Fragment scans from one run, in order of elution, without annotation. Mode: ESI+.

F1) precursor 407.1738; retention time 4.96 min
283.133 22.4 | 325.143 18.6 | 343.156 24.6 | 371.149 19.8 | 372.151 18.7 | 389.114 22.1 | 389.163 27.1 | 390.155 33.5 | 391.135 23.7 | 407.171 100.0

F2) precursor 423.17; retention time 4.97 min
89.060 45.4 | 133.086 27.8 | 299.127 23.7 | 343.154 22.4 | 359.150 24.5 | 389.164 38.0 | 405.156 35.7 | 406.148 23.9 | 407.180 20.5 | 423.168 100.0

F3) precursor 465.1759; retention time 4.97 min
83.049 18.7 | 161.096 18.4 | 401.160 19.1 | 431.130 22.0 | 431.176 19.9 | 447.168 32.0 | 447.345 23.1 | 448.164 32.7 | 449.183 22.0 | 465.182 100.0

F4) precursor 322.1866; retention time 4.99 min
145.101 46.2 | 189.091 50.3 | 203.107 52.5 | 217.122 59.3 | 231.138 57.6 | 241.123 45.5 | 259.133 84.9 | 287.128 56.6 | 291.133 56.2 | 305.139 100.0

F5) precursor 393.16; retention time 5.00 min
89.060 81.8 | 269.117 69.8 | 283.133 54.7 | 287.127 53.8 | 313.142 53.3 | 329.138 71.9 | 347.150 62.0 | 357.133 54.2 | 375.146 100.0 | 377.163 66.9

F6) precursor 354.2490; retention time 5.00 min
163.133 93.3 | 231.102 60.4 | 245.117 60.7 | 273.113 61.8 | 291.123 88.4 | 309.134 51.3 | 319.118 100.0 | 319.154 81.8 | 337.128 95.9 | 337.165 71.5

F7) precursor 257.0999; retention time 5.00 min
101.060 1.0 | 109.101 1.0 | 133.101 0.9 | 137.060 0.9 | 179.107 0.9 | 198.112 1.1 | 214.123 1.8 | 215.985 1.7 | 226.107 2.0 | 257.100 100.0

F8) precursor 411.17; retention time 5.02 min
285.149 45.8 | 313.143 52.9 | 331.154 71.9 | 347.150 44.9 | 349.130 45.2 | 359.150 61.6 | 377.122 63.8 | 377.161 100.0 | 395.126 52.0 | 411.166 82.1

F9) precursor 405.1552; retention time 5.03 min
89.060 77.4 | 109.065 44.9 | 119.086 45.2 | 133.086 47.5 | 157.102 46.6 | 216.176 50.9 | 359.150 61.4 | 387.143 100.0 | 387.186 51.3 | 388.136 74.7

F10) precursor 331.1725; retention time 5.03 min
185.115 42.3 | 186.118 4.8 | 331.173 100.0

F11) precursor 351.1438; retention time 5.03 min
199.112 24.2 | 227.107 27.5 | 245.116 26.2 | 287.128 32.4 | 305.138 29.1 | 317.138 25.4 | 333.135 41.3 | 334.129 29.5 | 335.149 29.5 | 351.143 100.0

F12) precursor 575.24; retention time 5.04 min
86.097 3.7 | 89.060 13.1 | 95.049 4.8 | 133.086 7.4 | 195.062 8.2 | 213.074 11.7 | 299.109 100.0 | 300.114 12.6 | 331.171 3.9 | 558.169 4.0

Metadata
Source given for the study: environmental samples
Instrument: Q Exactive
Preparation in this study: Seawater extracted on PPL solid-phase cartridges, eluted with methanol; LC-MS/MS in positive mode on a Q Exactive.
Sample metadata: material: seawater dissolved organic matter; extract: PPL solid-phase extraction; method: positive mode
Title: Marine DOM Hawaii K-Bay Survey
